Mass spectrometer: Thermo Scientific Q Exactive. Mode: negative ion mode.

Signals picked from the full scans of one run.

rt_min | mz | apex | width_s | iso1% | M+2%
2.71 | 297.092 | 7.2e5 | 3 | - | -
2.71 | 423.143 | 7.0e5 | 3 | - | -
2.71 | 335.163 | 6.4e5 | 2 | - | -
2.71 | 293.098 | 6.4e5 | 2 | - | -
2.71 | 283.096 | 6.4e5 | 3 | - | -
2.71 | 481.222 | 6.4e5 | 3 | - | -
2.71 | 369.132 | 6.3e5 | 3 | - | -
2.71 | 453.191 | 6.3e5 | 2 | - | -
2.71 | 427.171 | 6.2e5 | 4 | - | -
2.71 | 409.200 | 6.2e5 | 2 | - | -
2.71 | 242.177 | 6.2e5 | 3 | - | -
2.71 | 453.227 | 6.0e5 | 3 | - | -
2.71 | 321.075 | 5.7e5 | 3 | - | -
2.71 | 265.121 | 5.7e5 | 2 | - | -
2.71 | 493.221 | 5.5e5 | 2 | - | -
2.71 | 351.105 | 5.5e5 | 2 | - | -
2.71 | 319.132 | 5.2e5 | 2 | - | -
2.71 | 449.159 | 4.9e5 | 3 | - | -
2.71 | 525.249 | 4.3e5 | 2 | - | -
2.72 | 379.153 | 1.3e6 | 3 | - | -
2.72 | 619.290 | 1.2e6 | 4 | - | -
2.72 | 465.190 | 1.1e6 | 3 | - | -
2.72 | 411.179 | 9.9e5 | 3 | - | -
2.72 | 381.133 | 9.6e5 | 4 | - | -
2.72 | 295.132 | 9.4e5 | 3 | - | -
2.72 | 341.138 | 9.3e5 | 3 | - | -
2.72 | 367.153 | 8.5e5 | 3 | - | -
2.72 | 325.143 | 8.1e5 | 2 | - | -
2.72 | 451.174 | 7.7e5 | 4 | - | -
2.72 | 437.159 | 7.4e5 | 3 | - | -
2.72 | 281.080 | 7.1e5 | 4 | - | -
2.72 | 237.090 | 6.5e5 | 3 | - | -
2.72 | 311.091 | 6.3e5 | 3 | - | -
2.72 | 435.143 | 6.3e5 | 3 | - | -
2.72 | 281.097 | 6.0e5 | 2 | - | -
2.72 | 311.108 | 5.9e5 | 2 | - | -
2.72 | 347.091 | 5.7e5 | 3 | - | -
2.72 | 309.075 | 5.6e5 | 3 | - | -
2.72 | 439.175 | 5.4e5 | 3 | - | -
2.72 | 353.174 | 5.3e5 | 3 | - | -
2.72 | 235.075 | 5.1e5 | 4 | - | -
2.72 | 265.049 | 5.0e5 | 3 | - | -
2.72 | 425.177 | 4.6e5 | 4 | - | -
2.72 | 279.137 | 4.6e5 | 4 | - | -
2.72 | 409.145 | 4.5e5 | 2 | - | -
2.72 | 381.149 | 4.5e5 | 2 | - | -
2.72 | 295.113 | 4.0e5 | 2 | - | -
2.72 | 381.114 | 3.7e5 | 2 | - | -
2.72 | 279.065 | 8.9e5 | 4 | - | -
2.72 | 339.158 | 7.5e5 | 2 | - | -
2.72 | 355.134 | 6.2e5 | 2 | - | -
2.72 | 215.129 | 5.1e5 | 17 | - | -
2.72 | 267.064 | 3.2e5 | 6 | - | -
2.73 | 273.171 | 1.1e6 | 5 | - | -
2.73 | 556.318 | 7.6e5 | 5 | - | -
2.73 | 524.300 | 5.4e5 | 5 | - | -
2.73 | 571.290 | 3.1e5 | 2 | - | -
2.74 | 71.014 | 1.3e6 | 10 | - | -
2.74 | 325.087 | 4.0e5 | 5 | - | -
2.74 | 223.038 | 2.4e5 | 10 | - | -
2.75 | 303.980 | 1.3e6 | 21 | - | -
2.75 | 792.533 | 8.3e5 | 26 | 47 | -
2.75 | 299.986 | 8.0e5 | 23 | - | -
2.75 | 135.895 | 4.6e5 | 21 | - | -
2.75 | 762.509 | 3.4e5 | 14 | - | -
2.75 | 317.226 | 2.6e5 | 7 | - | -
2.76 | 840.533 | 1.2e6 | 21 | 48 | 37
2.76 | 356.983 | 1.2e6 | 19 | - | -
2.76 | 409.987 | 7.6e5 | 19 | - | -
2.76 | 291.210 | 5.5e5 | 8 | - | -
2.76 | 321.238 | 5.5e5 | 8 | - | -
2.76 | 327.486 | 5.5e5 | 17 | - | -
2.76 | 515.993 | 4.6e5 | 21 | - | -
2.76 | 461.991 | 4.1e5 | 16 | - | -
2.76 | 381.488 | 3.7e5 | 13 | - | -
2.76 | 436.488 | 3.6e5 | 12 | - | -
2.76 | 110.917 | 3.1e5 | 12 | - | -
2.76 | 491.488 | 3.0e5 | 10 | - | -
2.76 | 464.302 | 2.9e5 | 10 | - | -
2.76 | 498.990 | 2.4e5 | 5 | - | -
2.76 | 94.991 | 2.3e5 | 21 | - | -
2.76 | 207.080 | 2.0e5 | 6 | - | -
2.76 | 354.986 | 1.1e6 | 20 | - | -
2.76 | 462.990 | 1.1e6 | 23 | - | -
2.76 | 328.485 | 1.1e6 | 17 | - | -
2.76 | 250.977 | 9.1e5 | 22 | - | -
2.76 | 460.993 | 6.9e5 | 24 | - | -
2.76 | 331.480 | 5.9e5 | 17 | - | -
2.76 | 358.981 | 4.8e5 | 18 | - | -
2.76 | 411.984 | 4.1e5 | 19 | - | -
2.76 | 384.484 | 3.4e5 | 12 | - | -
2.76 | 332.479 | 2.9e5 | 12 | - | -
2.76 | 315.210 | 2.1e5 | 4 | - | -
2.76 | 864.529 | 2.1e5 | 6 | - | -
2.77 | 74.940 | 1.0e6 | 20 | - | -
2.77 | 108.920 | 7.9e5 | 19 | - | -
2.77 | 357.982 | 6.0e5 | 14 | - | -
2.77 | 435.490 | 3.6e5 | 9 | - | -
2.77 | 408.988 | 3.6e5 | 12 | - | -
2.77 | 410.985 | 3.3e5 | 11 | - | -
2.77 | 302.982 | 3.2e5 | 8 | - | -
2.77 | 127.015 | 2.3e5 | 12 | - | -
2.77 | 85.030 | 2.2e5 | 28 | - | -
2.77 | 174.049 | 1.9e5 | 21 | - | -
2.77 | 738.509 | 1.8e5 | 18 | - | -
2.77 | 125.946 | 1.4e6 | 19 | - | -
2.77 | 106.923 | 7.3e5 | 21 | - | -
2.78 | 465.985 | 2.0e5 | 14 | - | -
2.78 | 434.491 | 2.0e5 | 10 | - | -
2.78 | 257.067 | 1.6e5 | 15 | - | -
2.78 | 123.949 | 1.4e6 | 18 | - | -
2.78 | 463.988 | 4.3e5 | 13 | - | -
2.78 | 252.974 | 3.4e5 | 16 | - | -
2.78 | 466.984 | 2.9e5 | 22 | - | -
2.78 | 794.530 | 2.7e5 | 23 | - | -
2.78 | 84.009 | 2.3e5 | 15 | - | -
2.78 | 497.659 | 1.7e5 | 4 | - | -
2.79 | 101.024 | 9.7e5 | 37 | - | -
2.79 | 199.970 | 6.2e5 | 20 | - | -
2.79 | 91.967 | 4.7e5 | 16 | - | -
2.79 | 159.030 | 3.4e5 | 19 | - | -
2.79 | 437.486 | 3.3e5 | 12 | - | -
2.79 | 275.482 | 2.6e5 | 9 | - | -
2.79 | 230.112 | 1.5e5 | 4 | - | -
2.79 | 329.483 | 1.2e6 | 16 | - | -
2.79 | 517.990 | 3.7e5 | 15 | - | -
2.79 | 164.840 | 3.3e5 | 25 | - | -
2.79 | 171.030 | 2.3e5 | 13 | - | -
2.79 | 276.480 | 2.2e5 | 12 | - | -
2.80 | 542.494 | 1.8e5 | 10 | - | -
2.80 | 305.977 | 5.4e5 | 21 | - | -
2.80 | 145.014 | 3.4e5 | 20 | - | -
2.80 | 117.056 | 3.4e5 | 27 | - | -
2.80 | 137.892 | 1.6e5 | 15 | - | -
2.81 | 330.482 | 1.0e6 | 18 | - | -
2.81 | 464.987 | 7.7e5 | 24 | - | -
2.81 | 407.989 | 5.7e5 | 21 | - | -
2.81 | 189.041 | 4.9e5 | 23 | - | -
2.81 | 383.485 | 4.1e5 | 14 | - | -
2.81 | 353.988 | 3.7e5 | 15 | - | -
2.81 | 352.989 | 2.9e5 | 13 | - | -
2.81 | 838.007 | 2.7e5 | 13 | - | -
2.81 | 836.009 | 2.4e5 | 8 | - | -
2.81 | 146.967 | 2.4e5 | 16 | - | -
2.81 | 596.496 | 2.3e5 | 14 | - | -
2.81 | 458.996 | 2.0e5 | 19 | - | -
2.81 | 695.334 | 1.7e5 | 7 | - | -
2.81 | 570.993 | 1.6e5 | 5 | - | -
2.81 | 299.078 | 1.6e5 | 2 | - | -
2.81 | 246.983 | 8.5e5 | 23 | - | -
2.81 | 127.944 | 5.3e5 | 13 | - | -
2.81 | 694.668 | 1.7e5 | 8 | - | -
2.82 | 382.487 | 4.7e5 | 13 | - | -
2.82 | 489.491 | 3.4e5 | 16 | - | -
2.82 | 125.001 | 2.6e5 | 11 | - | -
2.82 | 132.868 | 2.4e5 | 26 | - | -
2.82 | 597.495 | 2.3e5 | 11 | - | -
2.82 | 516.991 | 2.0e5 | 12 | - | -
2.82 | 487.494 | 1.8e5 | 12 | - | -
2.82 | 355.985 | 9.1e5 | 21 | - | -
2.82 | 490.490 | 4.0e5 | 16 | - | -
2.82 | 839.005 | 2.0e5 | 7 | - | -
2.82 | 380.489 | 1.7e5 | 9 | - | -
2.83 | 103.040 | 4.8e5 | 27 | - | -
2.83 | 162.843 | 4.1e5 | 25 | - | -
2.83 | 488.493 | 3.0e5 | 10 | - | -
2.83 | 127.017 | 2.8e5 | 10 | - | -
2.83 | 623.997 | 2.3e5 | 16 | - | -
2.83 | 622.000 | 1.8e5 | 19 | - | -
2.83 | 129.019 | 2.9e5 | 28 | - | -
2.83 | 513.996 | 2.2e5 | 15 | - | -
2.83 | 544.491 | 1.8e5 | 9 | - | -
2.83 | 500.321 | 1.5e5 | 3 | - | -
2.84 | 118.023 | 4.0e5 | 26 | - | -
2.84 | 99.926 | 3.1e5 | 7 | - | -
2.84 | 72.993 | 1.9e5 | 26 | - | -
2.85 | 208.935 | 4.2e5 | 26 | - | -
2.86 | 88.004 | 9.2e5 | 31 | - | -
2.86 | 144.870 | 2.2e5 | 21 | - | -
2.86 | 543.493 | 1.8e5 | 15 | - | -
2.86 | 116.035 | 7.2e5 | 28 | - | -
2.86 | 112.999 | 3.9e5 | 28 | - | -
2.86 | 210.932 | 1.9e5 | 24 | - | -
2.87 | 105.019 | 4.1e5 | 28 | - | -
2.87 | 622.998 | 2.0e5 | 15 | - | -
2.87 | 624.995 | 1.7e5 | 13 | - | -
2.87 | 137.024 | 2.9e5 | 38 | - | -
2.87 | 130.051 | 2.7e5 | 27 | - | -
2.87 | 146.867 | 2.0e5 | 22 | - | -
2.87 | 165.019 | 1.7e5 | 26 | - | -
2.88 | 173.082 | 9.0e5 | 25 | - | -
2.88 | 99.009 | 4.0e5 | 27 | - | -
2.88 | 90.028 | 2.1e5 | 24 | - | -
2.88 | 514.994 | 1.8e5 | 12 | - | -
2.90 | 158.082 | 4.4e5 | 28 | - | -
2.90 | 188.101 | 1.5e5 | 21 | - | -
2.90 | 102.020 | 3.2e5 | 28 | - | -
2.90 | 98.025 | 2.9e5 | 39 | - | -
2.90 | 144.067 | 2.5e5 | 29 | - | -
2.92 | 112.040 | 2.3e5 | 31 | - | -
2.92 | 215.010 | 1.8e5 | 35 | - | -
2.92 | 142.051 | 3.8e5 | 29 | - | -
2.93 | 173.004 | 4.3e5 | 66 | - | -
2.94 | 125.900 | 2.0e5 | 8 | - | -
2.94 | 172.098 | 1.8e5 | 21 | - | -
2.94 | 123.902 | 4.8e5 | 30 | - | -
2.94 | 843.537 | 1.5e5 | 17 | - | -
2.96 | 218.104 | 9.5e5 | 23 | - | -
2.96 | 219.088 | 2.9e5 | 20 | - | -
2.96 | 151.040 | 2.2e5 | 55 | - | -
2.96 | 201.041 | 2.0e5 | 15 | - | -
2.97 | 175.061 | 1.9e5 | 21 | - | -
2.97 | 254.080 | 2.1e5 | 23 | - | -
2.97 | 158.054 | 1.7e5 | 17 | - | -
2.98 | 233.103 | 2.1e5 | 21 | - | -
2.98 | 141.092 | 1.8e5 | 17 | - | -
2.98 | 87.045 | 2.4e5 | 62 | - | -
2.98 | 347.172 | 1.6e5 | 9 | - | -
2.99 | 844.565 | 7.0e5 | 51 | 54 | 41
2.99 | 169.017 | 1.8e5 | 39 | - | -
3.00 | 277.129 | 2.0e5 | 14 | - | -
3.02 | 118.970 | 1.9e5 | 29 | - | -
3.03 | 125.900 | 1.6e5 | 4 | - | -
3.06 | 116.973 | 5.3e5 | 29 | - | -
3.09 | 96.922 | 4.3e5 | 33 | - | -
3.09 | 868.563 | 2.1e5 | 34 | - | -
3.12 | 121.031 | 1.8e5 | 31 | - | -
3.13 | 175.025 | 1.6e5 | 11 | - | -
3.17 | 111.020 | 1.8e5 | 60 | - | -
3.17 | 255.986 | 2.7e5 | 8 | 28 | -
3.18 | 256.978 | 1.7e5 | 8 | - | -
3.18 | 119.017 | 3.8e5 | 42 | - | -
3.19 | 94.981 | 3.7e5 | 11 | - | -
3.19 | 179.038 | 4.7e5 | 54 | - | -
3.20 | 115.004 | 1.6e5 | 58 | - | -
3.22 | 99.009 | 2.2e5 | 3 | - | -
3.22 | 115.921 | 2.2e5 | 24 | - | -
3.22 | 138.020 | 2.8e5 | 61 | - | -
3.25 | 112.986 | 9.2e5 | 50 | - | -
3.26 | 120.038 | 2.0e5 | 58 | - | -
3.28 | 106.041 | 1.9e5 | 5 | - | -
3.31 | 159.066 | 3.9e5 | 12 | - | -
3.34 | 122.033 | 1.8e5 | 59 | - | -
3.36 | 101.061 | 3.1e5 | 62 | - | -
3.39 | 869.611 | 1.9e5 | 32 | - | -
3.40 | 840.577 | 5.6e5 | 28 | - | -
3.40 | 864.576 | 2.9e5 | 42 | 55 | -
3.40 | 816.576 | 2.5e5 | 28 | 56 | -
3.44 | 868.608 | 3.7e5 | 30 | - | -
3.44 | 841.580 | 2.9e5 | 39 | - | -
3.50 | 145.051 | 2.7e5 | 13 | - | -
3.54 | 98.949 | 3.2e5 | 3 | - | -
3.57 | 265.075 | 1.7e5 | 30 | - | -
3.61 | 162.843 | 1.6e5 | 13 | - | -
3.64 | 159.066 | 2.2e5 | 2 | - | -
3.65 | 106.041 | 2.3e5 | 2 | - | -
3.67 | 208.935 | 2.1e5 | 7 | - | -
3.71 | 219.176 | 2.4e5 | 40 | 14 | -
3.74 | 186.104 | 1.7e5 | 53 | - | -
3.75 | 144.046 | 1.1e6 | 12 | 14 | -
3.75 | 135.045 | 2.6e5 | 13 | - | -
3.75 | 396.349 | 1.7e5 | 12 | 29 | -
3.76 | 130.066 | 1.7e5 | 9 | - | -
3.77 | 155.062 | 2.4e5 | 7 | - | -
3.77 | 279.233 | 7.6e5 | 8 | 20 | -
3.78 | 281.249 | 1.3e6 | 9 | 19 | -
3.80 | 269.249 | 3.3e5 | 11 | 21 | -
3.81 | 311.169 | 8.7e5 | 17 | 18 | -
3.81 | 367.244 | 6.1e5 | 12 | - | -
3.81 | 248.080 | 2.3e5 | 14 | - | -
3.81 | 770.507 | 2.1e5 | 7 | 59 | -
3.81 | 421.227 | 1.7e5 | 16 | - | -
3.81 | 126.905 | 3.5e5 | 18 | - | -
3.82 | 319.241 | 6.7e5 | 9 | 19 | 35
3.82 | 116.929 | 2.9e5 | 16 | - | -
3.82 | 393.278 | 1.3e6 | 13 | 22 | 29
3.82 | 325.185 | 7.9e5 | 16 | 20 | -
3.82 | 297.153 | 4.9e5 | 16 | 15 | -
3.82 | 769.503 | 4.2e5 | 8 | - | -
3.82 | 265.148 | 3.4e5 | 17 | - | -
3.83 | 253.218 | 5.6e5 | 10 | 19 | -
3.83 | 115.921 | 1.6e5 | 16 | - | -
3.84 | 98.949 | 1.1e6 | 2 | - | -
3.84 | 100.946 | 3.3e5 | 2 | - | -
3.86 | 339.200 | 5.1e5 | 17 | - | -
3.86 | 291.210 | 4.6e5 | 9 | 17 | 35
3.87 | 241.218 | 4.5e5 | 10 | 16 | -
3.87 | 173.004 | 3.0e5 | 2 | - | -
3.88 | 372.304 | 3.4e5 | 14 | - | -
3.89 | 226.978 | 1.7e5 | 8 | - | -
3.89 | 208.986 | 1.7e5 | 16 | - | -
3.90 | 227.202 | 7.3e5 | 9 | 16 | -
3.90 | 171.030 | 2.5e5 | 12 | - | -
3.91 | 224.981 | 4.9e5 | 8 | - | -
3.91 | 118.023 | 1.9e5 | 10 | - | -
3.91 | 463.988 | 1.5e5 | 15 | - | -
3.92 | 255.197 | 2.8e5 | 12 | - | -
3.92 | 331.150 | 2.4e5 | 7 | 19 | -
3.93 | 329.153 | 7.1e5 | 8 | - | -
3.93 | 116.004 | 2.1e5 | 126 | - | -
3.97 | 199.171 | 6.4e5 | 9 | - | -
3.97 | 237.017 | 1.6e5 | 6 | - | -
3.97 | 297.244 | 2.2e5 | 8 | - | -
3.99 | 299.078 | 3.0e5 | 8 | - | -
3.99 | 331.480 | 2.0e5 | 16 | - | -
3.99 | 106.041 | 1.6e5 | 3 | - | -
4.00 | 269.213 | 5.1e5 | 8 | - | -
4.00 | 287.612 | 1.8e5 | 7 | 30 | -
4.01 | 98.949 | 1.0e6 | 1 | - | -
4.01 | 189.041 | 3.9e5 | 10 | - | -
4.02 | 201.041 | 2.8e5 | 8 | - | -
4.02 | 179.035 | 2.5e5 | 6 | - | -
4.02 | 148.041 | 2.0e5 | 23 | - | -
4.02 | 152.996 | 8.3e5 | 6 | - | -
4.02 | 177.041 | 7.4e5 | 11 | - | -
4.02 | 259.083 | 7.2e5 | 7 | - | -
4.02 | 297.099 | 3.3e5 | 5 | - | -
4.02 | 555.274 | 2.8e5 | 4 | - | -
4.02 | 245.067 | 2.4e5 | 19 | - | -
4.02 | 496.275 | 2.4e5 | 4 | - | -
4.02 | 592.364 | 2.3e5 | 2 | 94 | -
4.02 | 193.051 | 2.2e5 | 4 | - | -
4.02 | 159.030 | 2.2e5 | 17 | - | -
4.02 | 172.041 | 2.0e5 | 3 | - | -
4.02 | 211.061 | 1.7e5 | 8 | - | -
4.03 | 123.045 | 1.0e6 | 4 | - | -
4.03 | 185.046 | 5.6e5 | 7 | - | -
4.03 | 512.269 | 5.2e5 | 5 | 39 | -
4.03 | 113.061 | 4.2e5 | 9 | - | -
4.03 | 163.077 | 3.7e5 | 3 | - | -
4.03 | 285.098 | 3.6e5 | 6 | - | -
4.03 | 146.025 | 3.2e5 | 26 | - | -
4.03 | 154.993 | 2.7e5 | 5 | - | -
4.03 | 295.059 | 1.9e5 | 7 | - | -
4.03 | 301.093 | 1.8e5 | 8 | - | -
4.03 | 231.124 | 1.8e5 | 5 | - | -
4.03 | 255.088 | 1.4e6 | 6 | 13 | -
4.03 | 271.119 | 1.3e6 | 4 | 17 | -
4.03 | 253.145 | 1.2e6 | 3 | 17 | -
4.03 | 145.087 | 9.8e5 | 5 | - | -
4.03 | 229.145 | 8.6e5 | 4 | - | -
4.03 | 241.108 | 7.5e5 | 5 | - | -
4.03 | 269.104 | 7.5e5 | 4 | - | -
4.03 | 289.130 | 6.9e5 | 10 | - | -
4.03 | 187.061 | 6.5e5 | 9 | - | -
4.03 | 229.072 | 6.2e5 | 5 | - | -
4.03 | 171.139 | 6.1e5 | 6 | - | -
4.03 | 283.192 | 5.9e5 | 3 | - | -
4.03 | 243.160 | 5.8e5 | 3 | - | -
4.03 | 297.135 | 5.5e5 | 4 | - | -
4.03 | 868.563 | 5.4e5 | 6 | 58 | 50
4.03 | 283.119 | 5.4e5 | 4 | - | -
4.03 | 253.085 | 4.9e5 | 13 | - | -
4.03 | 217.108 | 4.8e5 | 6 | - | -
4.03 | 507.273 | 4.6e5 | 4 | - | -
4.03 | 275.114 | 4.4e5 | 5 | - | -
4.03 | 141.056 | 4.0e5 | 4 | - | -
4.03 | 271.228 | 3.9e5 | 3 | - | -
4.03 | 327.146 | 3.8e5 | 4 | - | -
4.03 | 159.103 | 3.7e5 | 4 | - | -
4.03 | 325.203 | 3.6e5 | 3 | - | -
4.03 | 311.151 | 3.5e5 | 4 | - | -
4.03 | 313.131 | 3.2e5 | 5 | - | -
4.03 | 149.061 | 3.1e5 | 4 | - | -
4.03 | 323.091 | 3.0e5 | 20 | - | -
4.03 | 271.083 | 2.9e5 | 8 | - | -
4.03 | 315.109 | 2.8e5 | 6 | - | -
4.03 | 209.155 | 2.8e5 | 3 | - | -
4.03 | 327.218 | 2.7e5 | 3 | - | -
4.03 | 299.260 | 2.4e5 | 5 | - | -
4.03 | 202.091 | 2.2e5 | 4 | - | -
4.03 | 371.171 | 2.1e5 | 4 | - | -
4.03 | 363.122 | 2.1e5 | 4 | - | -
4.03 | 173.118 | 2.1e5 | 5 | - | -
4.03 | 313.123 | 2.0e5 | 2 | - | -
4.03 | 277.130 | 1.9e5 | 11 | - | -
4.03 | 277.109 | 1.9e5 | 3 | - | -
4.03 | 399.203 | 1.9e5 | 3 | - | -
4.03 | 289.093 | 1.9e5 | 8 | - | -
4.03 | 339.145 | 1.9e5 | 4 | - | -
4.03 | 325.131 | 1.9e5 | 6 | - | -
4.03 | 291.065 | 1.8e5 | 8 | - | -
4.03 | 225.150 | 1.8e5 | 3 | - | -
4.03 | 415.198 | 1.7e5 | 3 | - | -
4.03 | 109.066 | 1.7e5 | 5 | - | -
4.03 | 281.176 | 1.7e5 | 4 | - | -
4.03 | 113.025 | 1.5e5 | 9 | - | -
4.04 | 227.093 | 1.1e6 | 5 | - | -
4.04 | 249.127 | 8.5e5 | 3 | - | -
4.04 | 311.127 | 8.2e5 | 3 | - | -
4.04 | 197.082 | 7.9e5 | 5 | - | -
4.04 | 271.155 | 7.4e5 | 4 | - | -
4.04 | 255.124 | 7.3e5 | 4 | - | -
4.04 | 239.129 | 7.3e5 | 4 | - | -
4.04 | 287.114 | 6.8e5 | 4 | - | -
4.04 | 285.171 | 6.6e5 | 4 | - | -
4.04 | 379.153 | 6.5e5 | 3 | - | -
4.04 | 201.113 | 6.4e5 | 4 | - | -
4.04 | 273.098 | 6.2e5 | 6 | - | -
4.04 | 313.203 | 5.8e5 | 3 | - | -
